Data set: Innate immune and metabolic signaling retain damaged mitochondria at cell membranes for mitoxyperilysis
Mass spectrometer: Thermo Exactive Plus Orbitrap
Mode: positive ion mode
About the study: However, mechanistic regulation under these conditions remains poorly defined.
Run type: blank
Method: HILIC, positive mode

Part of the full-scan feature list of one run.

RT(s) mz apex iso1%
310 197.1533 1.1e6 -
310 225.1480 1.1e6 -
310 81.0698 9.8e5 -
310 121.0858 9.5e5 -
310 137.1324 9.5e5 -
310 199.1326 9.0e5 -
310 274.2005 8.2e5 -
310 159.1166 8.0e5 -
310 235.1686 7.7e5 -
310 229.1429 7.6e5 -
310 309.2051 7.3e5 -
310 93.0698 7.2e5 -
310 171.1377 7.0e5 -
310 213.1117 6.9e5 -
310 149.1323 6.9e5 -
310 143.1065 6.8e5 -
310 127.1116 6.5e5 -
310 221.1531 6.2e5 -
310 158.1173 5.9e5 -
310 71.0491 2.9e5 -
313 193.1222 1.7e6 -
313 167.1064 1.7e6 -
313 126.0912 1.7e6 -
313 100.0756 1.6e6 -
313 109.0647 1.5e6 -
313 138.0912 1.5e6 -
313 85.0647 1.5e6 -
313 269.1740 1.5e6 -
313 177.1272 1.5e6 -
313 163.1116 1.4e6 -
313 83.0490 1.4e6 -
313 133.1010 1.4e6 -
313 237.1480 1.4e6 -
313 198.1487 1.4e6 -
313 241.1428 1.4e6 -
313 153.1272 1.3e6 -
313 151.0752 1.3e6 -
313 197.1647 1.3e6 -
313 205.1220 1.2e6 -
313 207.1376 1.2e6 -
313 185.1647 1.1e6 -
313 129.0908 1.1e6 -
313 195.1014 1.0e6 -
313 223.1325 9.8e5 -
313 253.1428 9.6e5 -
313 184.1331 9.6e5 -
313 217.1178 9.3e5 -
313 346.2214 8.9e5 -
313 186.1486 8.9e5 -
313 186.1123 8.6e5 -
313 149.0960 8.6e5 -
313 165.1272 8.5e5 -
313 208.1692 8.1e5 -
313 325.1999 8.0e5 -
313 194.1537 7.7e5 -
313 168.1381 7.7e5 -
313 144.1018 7.3e5 -
313 156.1382 7.3e5 -
313 140.1068 7.2e5 -
313 112.0756 7.1e5 -
313 175.1116 7.0e5 -
313 227.1638 6.7e5 -
313 181.0857 6.6e5 -
313 311.1844 6.5e5 -
313 161.0959 6.4e5 -
313 159.1014 6.2e5 -
313 235.1323 6.1e5 -
313 219.1375 6.0e5 -
313 147.1167 5.9e5 -
313 269.1377 5.7e5 -
313 105.0698 5.4e5 -
313 163.1478 5.3e5 -
313 203.1427 5.2e5 -
313 279.1583 5.0e5 -
313 145.1010 4.7e5 -
313 181.1584 4.4e5 -
313 175.1479 4.3e5 -
315 199.0010 1.3e6 -
315 87.0440 9.1e5 -
315 85.0283 8.8e5 -
315 197.1272 8.5e5 -
315 142.0862 7.9e5 -
315 254.2220 6.1e5 -
315 200.9964 4.3e5 -
315 125.1072 3.8e5 -
315 259.2048 2.5e5 -
315 228.1589 1.5e5 -
317 437.2346 1.4e6 -
317 419.3144 1.3e6 -
317 170.1286 1.2e6 -
317 130.1589 9.3e5 -
317 460.3107 6.5e5 -
317 187.1261 6.0e5 -
317 257.1892 4.5e5 -
317 433.3300 3.3e5 26
317 122.0810 3.0e5 -
317 198.1599 2.9e5 -
317 212.1754 2.7e5 -
317 165.1393 2.4e5 -
319 129.1021 1.5e6 -
319 171.1126 1.1e6 -
319 343.2104 8.7e5 17
319 179.0789 8.3e5 -
319 103.9554 7.6e5 -
319 121.9660 6.0e5 -
319 315.2268 4.7e5 -
319 105.9536 3.6e5 -
319 229.1581 3.0e5 -
319 123.9643 2.9e5 -
319 145.9854 2.7e5 -
319 131.9616 2.1e5 -
322 520.3320 1.6e6 -
322 170.0962 6.5e5 -
322 165.1369 4.6e5 -
322 123.0552 1.7e5 -
322 167.1540 1.2e5 -
322 107.9667 1.1e5 -
322 144.1211 1.1e5 -
322 226.1909 8.2e4 -
324 564.3574 7.1e5 -
324 420.3177 3.4e5 -
324 80.9478 3.2e5 -
324 608.3840 3.0e5 -
324 157.0129 2.2e5 -
324 88.1120 2.0e5 -
324 179.0635 1.7e5 -
324 425.2135 1.4e5 -
324 79.0211 1.4e5 -
324 391.2831 1.3e5 -
324 235.1899 8.8e4 -
326 128.0705 9.6e5 -
326 145.0970 3.9e5 -
326 129.0657 1.8e5 -
326 463.7998 1.5e5 40
329 119.0814 3.0e5 -
329 102.1276 2.6e5 -
329 87.0552 2.0e5 -
329 291.1461 2.0e5 -
329 117.1021 1.2e5 -
329 361.2209 1.1e5 -
329 652.4091 1.0e5 -
329 209.2008 8.5e4 -
331 103.0865 3.9e5 -
331 86.0837 2.4e5 -
331 343.2580 1.2e5 -
331 163.0773 1.1e5 -
334 131.0814 7.7e4 -
336 76.0392 8.2e5 -
336 99.0915 7.9e5 -
336 206.1382 4.2e5 -
336 147.9835 1.2e5 -
336 82.0650 1.2e5 -
336 175.0971 1.1e5 -
339 107.0603 1.0e6 -
339 112.0504 8.1e5 -
339 72.0681 6.5e5 -
339 84.0555 5.2e5 -
339 75.0552 1.9e5 -
341 156.1889 7.2e5 -
341 260.1849 1.0e5 -
341 123.1164 9.2e4 -
341 61.0398 7.6e4 -
343 157.1353 1.4e6 9
343 83.0490 1.3e6 -
343 126.1024 7.9e5 -
343 139.1116 5.7e5 9
343 153.1134 2.9e5 -
343 198.1275 1.8e5 -
343 252.1434 1.7e5 -
343 259.0858 7.8e4 -
343 194.1034 7.5e4 -
346 156.1894 6.0e5 -
346 167.1289 1.2e5 -
346 768.5330 1.1e5 -
346 156.1132 1.1e5 -
346 156.0838 9.1e4 -
348 112.0867 5.5e5 -
348 152.1182 1.2e5 -
348 456.7921 1.1e5 -
348 208.1189 8.8e4 -
350 75.0552 2.4e5 -
350 164.1179 1.0e5 -
350 242.1139 9.8e4 -
350 272.1607 9.2e4 -
350 282.1450 8.9e4 -
350 244.1729 8.7e4 -
350 123.0913 8.7e4 -
350 266.2550 8.3e4 -
350 287.2360 7.6e4 -
350 151.0613 7.5e4 -
353 177.1129 3.6e5 -
353 769.5359 7.5e4 -
355 122.0711 1.6e6 -
355 97.0759 1.3e6 6
355 110.0711 1.1e6 -
355 134.0710 6.9e5 -
355 95.0602 6.5e5 -
355 176.0928 5.9e5 -
355 165.1132 5.3e5 -
355 150.1024 5.0e5 -
